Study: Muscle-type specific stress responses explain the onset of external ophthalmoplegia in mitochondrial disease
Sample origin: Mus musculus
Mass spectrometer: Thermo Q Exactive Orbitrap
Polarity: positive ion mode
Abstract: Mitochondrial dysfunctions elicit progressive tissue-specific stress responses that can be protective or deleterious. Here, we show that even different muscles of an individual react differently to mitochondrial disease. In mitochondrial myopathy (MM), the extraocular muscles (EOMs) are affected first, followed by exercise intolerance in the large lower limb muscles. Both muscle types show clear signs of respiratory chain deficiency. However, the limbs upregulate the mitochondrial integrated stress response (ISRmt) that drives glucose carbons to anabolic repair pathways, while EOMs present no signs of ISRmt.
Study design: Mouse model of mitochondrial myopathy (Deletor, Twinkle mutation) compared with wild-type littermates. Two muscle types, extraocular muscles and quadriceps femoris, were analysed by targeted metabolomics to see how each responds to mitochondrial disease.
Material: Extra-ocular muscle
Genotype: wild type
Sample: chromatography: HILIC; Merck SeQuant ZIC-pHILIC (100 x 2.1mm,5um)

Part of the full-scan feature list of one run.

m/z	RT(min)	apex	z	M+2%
167.154	0.10	4.2e5	-	-
82.053	0.20	1.4e6	1	-
104.071	0.30	1.1e6	-	-
114.066	0.38	1.2e6	-	-
60.056	0.40	5.8e5	-	-
82.053	0.46	1.3e6	-	-
104.071	0.52	1.4e6	-	-
81.045	0.64	4.1e5	-	-
160.076	0.74	4.0e5	-	-
186.222	0.78	2.8e5	-	-
146.980	1.06	1.8e5	-	-
313.176	1.14	1.2e5	-	-
83.060	1.18	2.5e6	-	-
81.045	1.26	5.2e5	-	-
128.954	1.26	1.7e5	-	-
132.077	1.26	1.6e5	-	-
104.071	1.28	1.9e6	-	-
83.060	1.40	2.5e6	-	-
239.139	1.84	1.9e6	-	-
250.051	1.84	4.4e5	-	-
234.077	1.84	4.2e5	-	-
144.982	1.84	3.8e5	1	-
104.071	1.86	1.6e6	-	-
193.134	1.86	1.8e5	-	-
59.061	1.90	1.2e6	-	-
104.071	1.98	1.4e6	-	-
256.165	1.98	2.0e5	-	-
240.142	2.00	2.4e5	-	-
570.509	2.04	2.6e5	-	-
290.189	2.04	2.5e5	3	-
384.582	2.04	2.0e5	-	-
475.297	2.04	2.0e5	-	-
439.415	2.04	1.5e5	-	-
558.472	2.04	1.5e5	-	-
79.383	2.05	2.2e6	-	-
492.323	2.05	8.8e5	1	-
428.410	2.05	6.4e5	-	-
470.420	2.05	6.0e5	-	-
442.425	2.05	4.7e5	1	-
484.435	2.05	4.4e5	1	-
453.394	2.05	3.3e5	-	-
425.399	2.05	3.1e5	-	-
498.451	2.05	2.9e5	-	-
350.207	2.05	2.8e5	-	-
512.467	2.05	2.5e5	1	-
467.410	2.05	2.5e5	-	-
572.488	2.05	1.4e5	-	-
513.452	2.05	1.4e5	-	-
526.447	2.05	1.3e5	-	-
492.296	2.05	1.2e5	-	-
742.499	2.07	1.1e6	1	17
456.404	2.07	6.7e5	-	-
434.780	2.07	6.5e5	2	-
79.607	2.07	6.2e5	-	-
411.383	2.07	4.7e5	-	-
515.290	2.07	3.8e5	1	-
488.325	2.07	3.1e5	-	-
483.441	2.07	2.7e5	-	-
528.462	2.07	2.7e5	1	-
500.467	2.07	2.2e5	-	-
576.372	2.07	2.1e5	-	-
598.540	2.07	2.0e5	-	-
56.050	2.07	1.8e5	-	-
460.400	2.07	1.7e5	-	-
486.452	2.07	1.7e5	-	-
584.488	2.07	1.6e5	-	-
497.456	2.07	1.5e5	-	-
688.607	2.07	1.5e5	-	-
515.449	2.07	1.4e5	-	-
435.382	2.07	1.3e5	-	-
491.292	2.07	1.2e5	-	-
79.494	2.09	1.5e6	-	-
383.352	2.09	8.8e5	1	-
414.394	2.09	7.5e5	1	-
386.362	2.09	7.1e5	-	-
400.378	2.09	6.8e5	-	-
372.293	2.09	3.7e5	-	-
401.381	2.09	3.2e5	-	-
426.366	2.09	2.0e5	-	-
532.350	2.09	1.8e5	-	-
481.425	2.09	1.7e5	-	-
474.416	2.09	1.7e5	-	-
59.573	2.09	1.6e5	-	-
456.793	2.09	1.6e5	-	-
730.463	2.11	1.2e6	1	-
715.496	2.11	7.5e5	-	-
585.317	2.11	7.5e5	-	-
397.368	2.11	6.0e5	-	-
399.347	2.11	5.8e5	-	-
500.431	2.11	5.0e5	-	-
439.378	2.11	4.5e5	-	-
416.373	2.11	4.5e5	1	-
219.168	2.11	3.1e5	-	-
390.266	2.11	2.8e5	-	-
395.352	2.11	2.3e5	-	-
437.399	2.11	1.8e5	-	-
556.494	2.11	1.8e5	-	-
544.457	2.11	1.8e5	-	-
440.267	2.11	1.7e5	-	-
491.796	2.11	1.6e5	-	-
473.191	2.13	1.6e6	1	-
79.494	2.13	1.6e6	-	-
663.453	2.13	1.2e6	-	-
355.320	2.13	1.1e6	-	-
79.607	2.13	9.4e5	-	-
369.336	2.13	7.9e5	1	-
529.255	2.13	7.8e5	-	-
442.389	2.13	7.7e5	-	-
428.373	2.13	7.0e5	-	-
472.399	2.13	6.8e5	-	-
411.347	2.13	6.7e5	-	-
755.494	2.13	5.9e5	1	-
307.129	2.13	5.9e5	-	-
460.293	2.13	5.9e5	-	-
385.331	2.13	5.8e5	-	-
486.415	2.13	4.8e5	-	-
444.404	2.13	4.7e5	1	-
441.788	2.13	4.1e5	-	-
532.316	2.13	4.0e5	-	-
642.603	2.13	3.7e5	-	-
413.362	2.13	3.5e5	-	-
490.344	2.13	3.4e5	-	-
469.389	2.13	3.3e5	-	-
472.436	2.13	3.3e5	-	-
610.183	2.13	3.2e5	-	-
441.394	2.13	3.0e5	-	-
365.305	2.13	3.0e5	-	-
429.413	2.13	2.8e5	-	-
458.420	2.13	2.4e5	-	-
423.383	2.13	2.3e5	-	-
485.420	2.13	2.3e5	-	-
471.404	2.13	2.3e5	-	-
409.368	2.13	2.2e5	-	-
713.963	2.13	1.8e5	-	-
499.436	2.13	1.8e5	-	-
75.607	2.13	1.6e5	-	-
528.426	2.13	1.4e5	-	-
746.458	2.15	1.2e6	1	-
712.452	2.15	7.4e5	1	-
436.282	2.15	7.2e5	-	-
458.383	2.15	6.4e5	-	-
178.615	2.15	5.5e5	-	-
427.378	2.15	4.9e5	-	-
514.446	2.15	3.9e5	-	-
735.397	2.15	3.6e5	-	-
342.308	2.15	3.5e5	-	-
430.389	2.15	3.3e5	-	-
419.316	2.15	3.2e5	-	-
716.638	2.15	3.1e5	-	-
455.409	2.15	3.1e5	-	-
502.410	2.15	2.9e5	-	-
516.426	2.15	2.9e5	-	-
59.573	2.15	2.6e5	-	-
401.345	2.15	2.4e5	-	-
469.425	2.15	2.1e5	-	-
554.338	2.15	1.9e5	-	-
530.441	2.15	1.5e5	-	-
242.211	2.15	1.4e5	-	-
416.267	2.17	6.1e5	-	-
309.279	2.17	5.4e5	-	-
457.388	2.17	3.9e5	-	-
141.066	2.17	3.9e5	-	-
528.330	2.17	3.6e5	-	-
444.298	2.17	2.7e5	-	-
500.395	2.17	2.4e5	-	-
259.169	2.17	2.2e5	-	-
455.373	2.17	2.0e5	-	-
344.316	2.19	1.7e6	1	-
383.315	2.19	6.9e5	-	-
371.316	2.19	6.5e5	-	-
410.266	2.19	6.1e5	-	-
79.385	2.19	5.4e5	-	-
397.331	2.19	5.1e5	-	-
719.423	2.19	3.4e5	-	-
518.263	2.19	3.2e5	-	-
402.357	2.19	2.7e5	-	-
446.384	2.19	2.4e5	-	-
319.284	2.19	2.2e5	-	-
407.352	2.19	1.9e5	-	-
327.289	2.21	2.2e6	1	-
263.237	2.21	2.2e6	-	-
253.252	2.21	2.2e6	1	-
341.305	2.21	1.8e6	-	-
358.294	2.21	1.5e6	-	-
372.311	2.21	1.1e6	-	-
339.289	2.21	1.1e6	1	-
742.637	2.21	8.7e5	1	-
337.274	2.21	8.5e5	-	-
400.341	2.21	8.4e5	-	-
402.321	2.21	8.3e5	1	-
482.405	2.21	7.2e5	1	-
444.368	2.21	6.6e5	-	-
388.342	2.21	6.3e5	-	-
443.373	2.21	5.3e5	-	-
425.362	2.21	5.3e5	-	-
664.457	2.21	5.1e5	-	-
399.251	2.21	4.0e5	-	-
590.426	2.21	3.8e5	-	-
429.357	2.21	3.6e5	-	-
509.287	2.21	3.6e5	-	-
367.284	2.21	3.5e5	-	-
427.341	2.21	3.4e5	-	-
432.368	2.21	3.4e5	-	-
459.387	2.21	3.4e5	-	-
381.336	2.21	3.3e5	-	-
488.394	2.21	3.0e5	-	-
442.352	2.21	2.4e5	-	-
800.504	2.21	2.1e5	-	-
327.253	2.23	2.3e6	1	-
283.263	2.23	2.0e6	-	-
485.289	2.23	1.9e6	1	-
303.232	2.23	1.6e6	1	-
159.076	2.23	1.4e6	-	-
391.316	2.23	1.4e6	-	-
323.258	2.23	1.4e6	1	-
458.347	2.23	1.3e6	-	-
318.300	2.23	1.2e6	-	-
325.274	2.23	1.1e6	-	-
343.284	2.23	1.1e6	-	-
430.352	2.23	9.8e5	-	-
386.326	2.23	8.9e5	1	-
414.357	2.23	8.6e5	-	-
360.309	2.23	7.9e5	-	-
358.331	2.23	7.2e5	-	-
307.263	2.23	7.0e5	-	-
342.300	2.23	6.2e5	-	-
293.191	2.23	5.9e5	-	-
353.305	2.23	5.7e5	-	-
714.605	2.23	5.6e5	-	-
424.363	2.23	5.2e5	-	-
418.353	2.23	5.1e5	-	-
381.299	2.23	4.7e5	-	-
511.303	2.23	4.6e5	-	-
217.195	2.23	4.2e5	-	-
432.332	2.23	3.9e5	-	-
462.358	2.23	3.7e5	-	-
235.242	2.23	3.5e5	-	-
55.812	2.23	3.3e5	-	-
321.315	2.23	3.2e5	-	-
474.379	2.23	3.1e5	-	-
636.592	2.23	3.0e5	-	-
118.065	2.23	2.4e5	-	-
323.294	2.23	2.3e5	-	-
338.269	2.23	2.2e5	-	-
344.279	2.25	2.6e6	1	-
253.216	2.25	2.0e6	1	-
285.242	2.25	2.0e6	1	-
355.368	2.25	1.9e6	1	-
430.243	2.25	1.7e6	1	-
331.248	2.25	1.6e6	-	-
341.269	2.25	1.4e6	1	-
446.348	2.25	1.2e6	1	-
444.332	2.25	1.2e6	-	-
438.379	2.25	9.3e5	-	-
369.300	2.25	9.1e5	-	-
585.375	2.25	9.0e5	-	-
416.336	2.25	7.8e5	-	-
245.226	2.25	7.2e5	-	-
391.284	2.25	7.0e5	-	-
225.221	2.25	5.9e5	-	-
401.326	2.25	5.6e5	-	-
415.341	2.25	5.5e5	-	-
429.321	2.25	5.4e5	-	-
435.395	2.25	5.3e5	-	-
460.363	2.25	5.1e5	-	-
367.320	2.25	4.2e5	-	-
526.431	2.25	4.1e5	-	-
299.276	2.25	3.9e5	-	-
427.353	2.25	3.9e5	-	-
472.363	2.25	3.6e5	-	-
428.336	2.25	3.5e5	-	-
570.458	2.25	3.4e5	-	-
474.342	2.25	3.4e5	-	-
320.258	2.25	3.2e5	-	-
299.222	2.27	1.7e6	-	-
316.248	2.27	1.7e6	-	-
302.269	2.27	1.4e6	1	-
257.211	2.27	1.2e6	-	-
348.274	2.27	9.0e5	-	-
422.347	2.27	7.3e5	-	-
235.206	2.27	6.8e5	-	-
390.286	2.27	6.0e5	-	-
268.199	2.27	5.8e5	-	-
264.240	2.27	5.4e5	-	-
326.241	2.27	5.3e5	-	-
437.265	2.27	5.3e5	-	-
263.200	2.27	5.1e5	-	-
351.289	2.27	4.9e5	-	-
418.316	2.27	4.8e5	-	-
352.248	2.27	3.5e5	-	-
345.300	2.27	2.7e5	-	-
413.326	2.27	2.7e5	-	-
246.152	2.29	1.7e6	-	-
281.211	2.29	1.3e6	-	-
388.306	2.29	8.6e5	-	-
301.237	2.29	7.4e5	-	-
387.310	2.29	4.6e5	-	-
408.278	2.29	4.4e5	-	-
322.274	2.29	3.3e5	-	-
400.306	2.29	3.3e5	-	-
315.253	2.31	2.7e6	1	-
293.211	2.31	1.7e6	-	-
372.347	2.31	1.7e6	1	-
381.202	2.31	1.3e6	-	-
325.139	2.31	1.1e6	-	-
334.295	2.31	9.0e5	-	-
327.217	2.31	6.9e5	-	-
336.311	2.31	6.9e5	-	-
336.247	2.31	6.6e5	-	-
324.290	2.31	6.4e5	-	-
374.289	2.31	6.3e5	-	-
353.268	2.31	6.1e5	-	-
427.305	2.31	5.8e5	-	-
303.217	2.31	5.5e5	-	-
335.222	2.31	5.3e5	-	-
366.373	2.31	5.1e5	-	-
339.208	2.31	4.6e5	-	-
371.279	2.31	4.6e5	-	-
458.311	2.31	4.1e5	-	-
301.274	2.31	3.9e5	-	-
359.298	2.31	3.7e5	-	-
386.290	2.31	3.3e5	-	-
323.222	2.33	2.7e6	1	-
329.269	2.33	2.6e6	-	-
325.237	2.33	2.4e6	-	-
307.227	2.33	2.3e6	-	-
296.258	2.33	2.2e6	-	-
311.221	2.33	2.0e6	1	-
277.216	2.33	2.0e6	1	-
675.676	2.33	1.9e6	1	-
357.300	2.33	1.7e6	-	-
332.279	2.33	1.7e6	-	-
462.342	2.33	1.6e6	1	-
283.227	2.33	1.5e6	-	-
309.206	2.33	1.5e6	-	-
288.217	2.33	1.5e6	-	-
310.310	2.33	1.4e6	1	-
450.379	2.33	1.3e6	1	-
344.243	2.33	1.3e6	-	-
287.222	2.33	1.3e6	-	-
358.259	2.33	1.2e6	-	-
370.259	2.33	1.2e6	-	-
526.314	2.33	1.1e6	-	-
392.337	2.33	1.1e6	1	-
414.321	2.33	1.0e6	-	-
346.258	2.33	9.1e5	-	-
384.772	2.33	9.0e5	2	-
372.274	2.33	8.1e5	-	-
297.206	2.33	7.8e5	-	-
394.353	2.33	7.7e5	-	-
502.373	2.33	7.7e5	-	-
623.349	2.33	7.6e5	-	-
460.254	2.33	7.3e5	-	-
318.228	2.33	7.1e5	-	-
339.253	2.33	6.7e5	-	-
460.327	2.33	6.7e5	-	-
404.301	2.33	6.4e5	-	-
311.185	2.33	6.4e5	-	-
570.283	2.33	6.0e5	-	-
306.243	2.33	6.0e5	-	-
249.185	2.33	6.0e5	-	-
332.243	2.33	5.9e5	-	-
482.324	2.33	5.7e5	-	-
359.279	2.33	5.6e5	-	-
308.295	2.33	5.5e5	-	-
274.238	2.33	5.4e5	-	-
291.200	2.33	5.2e5	-	-
445.316	2.33	5.0e5	-	-
315.272	2.33	4.8e5	-	-
462.146	2.33	4.7e5	-	-
380.337	2.33	4.7e5	-	-
385.295	2.33	4.5e5	-	-
498.319	2.33	4.3e5	-	-
638.329	2.33	4.3e5	-	-
423.274	2.33	4.2e5	-	-
368.316	2.33	4.0e5	-	-
468.389	2.33	3.9e5	-	-
342.227	2.33	3.6e5	-	-
309.242	2.35	2.5e6	1	-
346.295	2.35	2.3e6	1	-
375.311	2.35	2.2e6	-	-
362.291	2.35	2.0e6	1	-
271.190	2.35	1.9e6	-	-
298.274	2.35	1.3e6	-	-
360.274	2.35	1.3e6	-	-
524.299	2.35	1.2e6	-	-
354.249	2.35	1.0e6	1	-
354.337	2.35	8.8e5	-	-
357.311	2.35	8.1e5	-	-
350.326	2.35	8.1e5	-	-
619.613	2.35	8.0e5	-	-
265.252	2.35	7.5e5	-	-
304.248	2.35	7.5e5	-	-
329.232	2.35	7.0e5	-	-
370.295	2.35	6.4e5	-	-
414.285	2.35	6.3e5	-	-
330.228	2.35	6.1e5	-	-
265.216	2.35	5.7e5	-	-
340.248	2.35	5.6e5	-	-
376.269	2.35	5.6e5	-	-
